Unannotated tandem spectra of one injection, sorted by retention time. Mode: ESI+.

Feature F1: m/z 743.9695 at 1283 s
≤ 10 % at m/z 701.8461,579.0410,563.8441,543.8621,537.7900,511.3080,495.8750,489.8931,484.8351,483.8980,441.7150,400.8040,400.0271,354.9371.
10–30 % at m/z 525.8240,469.7690,468.8850,426.7870,412.9971,384.7420.
30–70 % at m/z 743.9730,512.0510,511.6870,496.8600,454.9030,427.6941.
> 70 % at m/z 620.9260,538.9091.

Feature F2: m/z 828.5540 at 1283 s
≤ 10 % at m/z 186.0780,125.0130,86.0110.
10–30 % at m/z 185.0320.
> 70 % at m/z 184.0201.

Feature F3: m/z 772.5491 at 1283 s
≤ 10 % at m/z 508.7841,489.9341,424.7910,299.0601,295.2300,239.1401,224.9240,221.9890,167.0871.
10–30 % at m/z 185.0930.
> 70 % at m/z 184.0361.

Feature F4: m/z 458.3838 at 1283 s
≤ 10 % at m/z 441.3360,440.4360,439.9800,346.0721,345.2390,330.0710,315.1790,308.7851,233.0250,202.8551,164.0110,121.1630,119.1230.
10–30 % at m/z 318.1470,317.2370,314.8740,199.1600,185.0670,180.7781,165.0321,152.9430,139.0701,78.0861.
30–70 % at m/z 402.3280,308.2451,203.1940,181.0910.
> 70 % at m/z 127.0860.

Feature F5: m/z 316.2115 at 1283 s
≤ 10 % at m/z 260.0370,226.1410,225.0330,148.8291,121.8950,121.1400,111.0470,96.9840,93.0640,70.9790,69.0890,57.9230.
10–30 % at m/z 227.2310,203.9270,203.1091,159.0250,149.9680,140.0480,139.0771,122.9530,91.9470,83.0391,81.0721,56.9110,54.9151.
30–70 % at m/z 176.0860,102.1400.
> 70 % at m/z 216.1570.

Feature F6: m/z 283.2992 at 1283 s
≤ 10 % at m/z 55.9551.
10–30 % at m/z 89.0711.
30–70 % at m/z 88.0640.
> 70 % at m/z 143.0721,142.0701.

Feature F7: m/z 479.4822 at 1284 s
≤ 10 % at m/z 461.3310,443.2870,367.3120,298.1970,284.8931,239.0250,226.0460,222.0821,202.0860,164.9010.
10–30 % at m/z 423.2990,419.4731,151.0630,149.0181,137.1190,125.1241,123.0581,111.1220,109.1340,95.1330,88.0940,83.0620,81.0741,71.0861,56.9040.
30–70 % at m/z 97.1040,68.9971.
> 70 % at m/z 142.0750.

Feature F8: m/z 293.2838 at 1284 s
≤ 10 % at m/z 275.0720,257.0830,219.1410,202.1610,197.0260,163.0630,151.0520,135.0280,121.1020,109.0820,85.0160,83.0411,69.0011,67.0051,55.0140.
10–30 % at m/z 237.1400,97.1180,95.0670,81.0911,71.0520,56.9920.
30–70 % at m/z 149.0450,100.9660.
> 70 % at m/z 123.0340.

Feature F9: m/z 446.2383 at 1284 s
10–30 % at m/z 428.3210,418.4680,411.4290,341.9731,308.3450,205.0421,193.0551,168.0690,167.0170,165.0871,150.0200,149.0640,140.0060,111.0860,95.0810,81.1090,72.9970,71.0091,68.9540,56.9460.
30–70 % at m/z 359.0630,204.1040,203.1010,139.0170.
> 70 % at m/z 369.3990,359.9861,117.0721,99.0340.

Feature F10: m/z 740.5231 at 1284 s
≤ 10 % at m/z 722.2531,281.9601,88.0830.
10–30 % at m/z 740.5161,183.9960.
> 70 % at m/z 282.3300.

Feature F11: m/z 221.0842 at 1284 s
≤ 10 % at m/z 177.0660,121.0370,81.0620,75.0550,57.0300.
10–30 % at m/z 209.0060,93.0600,91.0331,73.0420.
> 70 % at m/z 148.9171.

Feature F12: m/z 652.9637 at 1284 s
≤ 10 % at m/z 593.1520,514.4401,510.1480,485.0720,484.0130,483.7000,469.3310,463.7510,441.9310,400.8241,400.3291,399.8300,399.3500.
10–30 % at m/z 584.9210,356.8690.
30–70 % at m/z 525.9990,510.9180,468.8030,426.8580,384.7061.
> 70 % at m/z 552.9871.

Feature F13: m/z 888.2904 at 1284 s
≤ 10 % at m/z 668.7580,310.8420,292.2540,266.1311,249.2080,184.1400,123.0281,109.0441,83.0290.
10–30 % at m/z 315.3120,314.1391,267.1940,127.0660,97.0111,95.0160,80.9661.
> 70 % at m/z 310.2260.

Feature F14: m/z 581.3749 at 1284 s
≤ 10 % at m/z 525.3240,411.0710,269.0780,231.0600,210.9860.
30–70 % at m/z 564.3781.
> 70 % at m/z 314.2860.

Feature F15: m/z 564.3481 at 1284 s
≤ 10 % at m/z 509.2730,231.0531,211.0390.
> 70 % at m/z 315.2770.

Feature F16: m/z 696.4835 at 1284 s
≤ 10 % at m/z 648.4740,595.4780,592.3380,536.2941,528.2000,493.2950,472.2330,471.2490,184.0680,110.9490.
10–30 % at m/z 696.4850,679.4960,640.3831,623.4180,605.5280,584.4710,567.3250,549.2271,133.1191.
30–70 % at m/z 661.5370.
> 70 % at m/z 119.1180.

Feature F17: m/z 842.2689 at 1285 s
≤ 10 % at m/z 825.7241,798.0270,683.4870,657.1850,613.1680,570.9691,557.1381,427.4870,287.2821,259.2140,185.1360,138.1071,125.8840.
10–30 % at m/z 825.2280,616.7500,125.0411.
30–70 % at m/z 617.1691,615.9890.
> 70 % at m/z 184.0300.

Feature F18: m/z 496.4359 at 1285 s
≤ 10 % at m/z 340.3330,86.0500.
10–30 % at m/z 478.2931.
30–70 % at m/z 496.4320,104.0891.
> 70 % at m/z 184.0560.

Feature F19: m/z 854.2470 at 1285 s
10–30 % at m/z 713.3130,672.6021,654.1711,579.9660,578.5330,441.2480,430.9490,362.1120,361.0320,359.2680,356.1400,289.3200,287.3180,216.2070,164.9290,133.1030,85.8970,82.9331,73.0411.
30–70 % at m/z 432.0811,360.0490,357.9391,355.1100,299.9961,298.9921,283.0480.
> 70 % at m/z 357.0390,184.1100.

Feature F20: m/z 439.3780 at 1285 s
≤ 10 % at m/z 327.1010,263.2791,145.1110,126.1050,123.1310,109.0650,102.1010,97.1340,95.1111,82.9830,81.1170,56.9620.
10–30 % at m/z 383.2021,379.2580,340.3190,284.2570,144.0681.
> 70 % at m/z 341.3321.

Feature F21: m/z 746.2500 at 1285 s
10–30 % at m/z 724.7480,702.3470,688.7311,688.3900,675.1841,622.3770,596.8130,542.0700,541.7551,514.7340,477.1241,423.2000,414.3361,396.9350,283.1311,282.1060,265.2191,254.9831,184.8800,180.1200,169.1231,147.0250,125.0470,98.0680,97.0641,81.0181.
> 70 % at m/z 564.5030,184.0051.

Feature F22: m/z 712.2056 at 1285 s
10–30 % at m/z 652.7231,639.6080,602.1921,583.3620,538.9420,538.5461,535.3860,529.5320,511.7540,510.8190,507.5750,506.5830,437.7591,422.7590,413.4730,221.2410,217.0680,183.9120,111.1081.
30–70 % at m/z 695.5620,639.2090,591.3521,507.0010,380.6901,352.8640,133.0720.
> 70 % at m/z 647.5280,119.1200.

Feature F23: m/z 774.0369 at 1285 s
10–30 % at m/z 562.9560,550.8610,525.0670,513.0400,481.9921,481.5820,439.6600,423.7301,398.7150,354.8420,314.2910,310.3511,296.2791,267.2910,227.0060,184.1660.
30–70 % at m/z 604.0441,590.0060,512.6730,467.0201,466.6730,382.7600,239.1400.
> 70 % at m/z 714.0941,576.9560,540.8541,508.9301,424.7970.

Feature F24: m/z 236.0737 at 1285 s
≤ 10 % at m/z 218.1260,179.0760,158.9650,143.1041,133.1190,107.1130,101.9841,59.0090.
10–30 % at m/z 104.9840,104.0620,58.0130,55.9500.
30–70 % at m/z 180.0210,140.9821,95.0840,57.0500.
> 70 % at m/z 219.0320.

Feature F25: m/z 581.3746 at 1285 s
≤ 10 % at m/z 441.2870,269.0100,231.0381.
10–30 % at m/z 565.3470,314.3190,311.2520.
30–70 % at m/z 315.3330.
> 70 % at m/z 368.3850.

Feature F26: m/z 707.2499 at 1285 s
30–70 % at m/z 691.2360.
> 70 % at m/z 231.2330,230.1821.

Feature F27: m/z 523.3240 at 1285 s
≤ 10 % at m/z 487.7661,467.2680,463.7100,403.2480,340.2901,94.9690.
10–30 % at m/z 505.4330,365.1500,185.0670,105.0020.
30–70 % at m/z 463.2701,104.1170.
> 70 % at m/z 184.0871.

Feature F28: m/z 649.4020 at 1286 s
≤ 10 % at m/z 368.9360,184.0271.
10–30 % at m/z 425.1931.
30–70 % at m/z 593.3920,481.3390.
> 70 % at m/z 537.2760.

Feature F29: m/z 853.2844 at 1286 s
≤ 10 % at m/z 447.9931,432.1271,430.9390,374.1060,373.0200,360.1900,301.0760,286.1880,285.8640,148.9051.
10–30 % at m/z 712.0941,371.0981,360.9610,359.8400,359.0090,358.0880,354.8100,342.9771,300.0050,299.0240,285.0901,223.1311,184.0521,73.0070.
30–70 % at m/z 357.0630,356.0560,355.1750.
> 70 % at m/z 164.0561.

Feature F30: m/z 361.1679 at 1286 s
≤ 10 % at m/z 305.2841,297.0970,281.1240,279.2810,248.8961,230.9330,210.9140,81.0140.
10–30 % at m/z 295.0050,278.9320,215.0100,212.9650,196.9920.
> 70 % at m/z 228.9671.

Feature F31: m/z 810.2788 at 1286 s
≤ 10 % at m/z 627.3770,86.0050.
> 70 % at m/z 184.1480.

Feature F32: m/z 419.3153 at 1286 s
≤ 10 % at m/z 375.1900,347.1790,271.2830,223.2320,137.0981,110.9990,57.9270.
10–30 % at m/z 403.2230,365.1451,166.8140,133.1261,126.0221,109.1370,97.0770,95.1081,86.0480,83.0660,69.0131.
30–70 % at m/z 172.1290,171.0350,150.9930,125.1110,85.0000,72.0770.
> 70 % at m/z 150.0050,149.0070,71.0620,56.9531.

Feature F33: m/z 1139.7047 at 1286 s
≤ 10 % at m/z 744.2790,268.7270.
10–30 % at m/z 668.5400,268.3250.
30–70 % at m/z 506.4840.
> 70 % at m/z 250.2090.

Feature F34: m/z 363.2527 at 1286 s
≤ 10 % at m/z 345.2560,297.1640,281.1060,216.1981,214.9171,195.1101,143.0010,122.9980,109.0650,95.0760,81.0090.
10–30 % at m/z 307.2090,250.9730,231.1790,230.8621.
30–70 % at m/z 56.9621.
> 70 % at m/z 148.9530.

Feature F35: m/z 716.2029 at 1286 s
≤ 10 % at m/z 515.8770,515.1381,479.6730,425.8620,135.1140.
10–30 % at m/z 716.2070,591.9221,564.7590,563.8720,514.7750,442.4141,441.8340,400.8710,399.6690,238.1741,184.0480,121.0250,81.1120.
30–70 % at m/z 606.0220,578.9351,542.9301,483.9260,468.8140,426.8150,356.7630,220.0750.
> 70 % at m/z 510.9791,384.7170.

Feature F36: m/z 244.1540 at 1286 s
≤ 10 % at m/z 213.9411,197.9890,163.1250,161.8970,157.9991,142.0871,132.0480,123.0670,121.0990,114.0100,111.9760,109.0980,97.0011,95.0670,84.8931,68.9160,56.9481.
10–30 % at m/z 226.1350,216.0600,188.2211,72.9990.
30–70 % at m/z 159.9361.
> 70 % at m/z 83.0770,55.0001.

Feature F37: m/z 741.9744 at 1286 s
10–30 % at m/z 724.2760,710.0211,590.8270,587.7090,576.6600,559.0610,537.3931,470.0180,468.0250,428.0980,421.2870,410.9281,397.7420,366.7691,354.7400,313.3281,263.9300,68.9760.
30–70 % at m/z 523.8441,514.1810,509.9230,494.8780,452.7220,286.3141,184.0511.
> 70 % at m/z 618.8730,558.4850,536.8990.

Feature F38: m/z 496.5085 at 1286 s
≤ 10 % at m/z 313.3351,86.1100.
10–30 % at m/z 478.2881.
30–70 % at m/z 104.1330.
> 70 % at m/z 184.0600.

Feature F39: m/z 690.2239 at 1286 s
30–70 % at m/z 230.2670.
> 70 % at m/z 232.2370,231.2330.

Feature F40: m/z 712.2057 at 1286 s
10–30 % at m/z 696.8120,696.3840,640.5250,592.6450,592.2900,589.1591,539.6760,510.3730,506.7390,469.3640,464.6720,439.1100,396.6750,183.9310.
30–70 % at m/z 648.4880,603.0140,584.5460,575.7910,536.2190,511.9481,480.7820,466.0680,465.6690,381.7241,353.6510,119.1210.
> 70 % at m/z 507.9820,423.8350.

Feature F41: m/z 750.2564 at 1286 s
≤ 10 % at m/z 691.4080,567.5590,231.1940.
10–30 % at m/z 690.1920,184.1400.
> 70 % at m/z 230.1891.

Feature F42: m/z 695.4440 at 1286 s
≤ 10 % at m/z 639.9850,512.5231,481.2880,453.2110,403.1640,291.1900,286.2310,237.0810.
10–30 % at m/z 509.2581,479.2650,415.1840,347.1050.
30–70 % at m/z 647.4360,591.3961,535.3121,527.3370,471.2280.
> 70 % at m/z 639.4150,583.3391.

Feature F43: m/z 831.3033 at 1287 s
≤ 10 % at m/z 413.3020,185.0671.
10–30 % at m/z 88.0431.
30–70 % at m/z 184.1010.
> 70 % at m/z 142.0421.

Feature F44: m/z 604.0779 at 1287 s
≤ 10 % at m/z 586.4120,568.4520,533.8070,498.0791,497.6581,471.0550,468.0370,456.1821,428.1470,427.8070,412.5030,293.0200,248.0321.
10–30 % at m/z 561.9380,534.1270,519.8760,512.8530,477.7751,470.6501,469.7001,455.6870,442.7370,429.0401,428.6610.
30–70 % at m/z 490.0640,413.8000,83.0680.
> 70 % at m/z 126.1070.

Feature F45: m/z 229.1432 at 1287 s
≤ 10 % at m/z 172.9420,109.0220,105.0100,101.0390,97.0140,95.1310,73.0510,71.0331,67.0160,57.0220.
10–30 % at m/z 150.9570,115.1230,114.0810,108.0871,88.0551,83.0510,55.0041.
30–70 % at m/z 69.0521.
> 70 % at m/z 99.9710.

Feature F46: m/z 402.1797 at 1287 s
≤ 10 % at m/z 226.9421,167.9710,167.0290,149.9131,149.0680,128.9440,91.0140,72.9980,56.9571,54.9371.
10–30 % at m/z 347.1940,314.1540,300.1670,296.1761,295.0960,291.1490,240.1000,239.0610,225.0011,222.0520,221.0500,185.0130,171.1170,165.0111.
30–70 % at m/z 226.0780,100.0300.
> 70 % at m/z 99.0770.

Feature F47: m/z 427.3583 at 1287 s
30–70 % at m/z 185.1620,139.1790.
> 70 % at m/z 203.1530.

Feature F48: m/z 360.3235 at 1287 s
≤ 10 % at m/z 297.0041,281.0461,279.2991,248.9290.
10–30 % at m/z 295.1130,278.9640,214.9410,212.9390,197.0681.
> 70 % at m/z 228.9790.

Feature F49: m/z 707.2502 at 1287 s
≤ 10 % at m/z 340.2280.
30–70 % at m/z 692.2700,232.1830,230.1230.
> 70 % at m/z 231.1611.

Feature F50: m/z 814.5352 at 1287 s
≤ 10 % at m/z 518.4431,282.1660,252.2830,185.1260,86.1070.
10–30 % at m/z 536.5490.
30–70 % at m/z 572.5840,184.1060,125.0250.
> 70 % at m/z 554.5770.

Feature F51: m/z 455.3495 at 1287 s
≤ 10 % at m/z 438.3461,306.0970,299.2720,232.2191,231.1170,109.0770,71.1020.
10–30 % at m/z 316.2720,142.0440,123.0810,78.1040.
> 70 % at m/z 314.3680.

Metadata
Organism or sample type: Homo sapiens
Instrument: Orbitrap Eclipse
Material: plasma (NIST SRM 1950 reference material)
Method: MS/MS in quadrupole linear ion trap
Data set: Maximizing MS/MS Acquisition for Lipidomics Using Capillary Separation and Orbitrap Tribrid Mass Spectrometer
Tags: lipidomics, nanoLC, tribrid instrument
Accession: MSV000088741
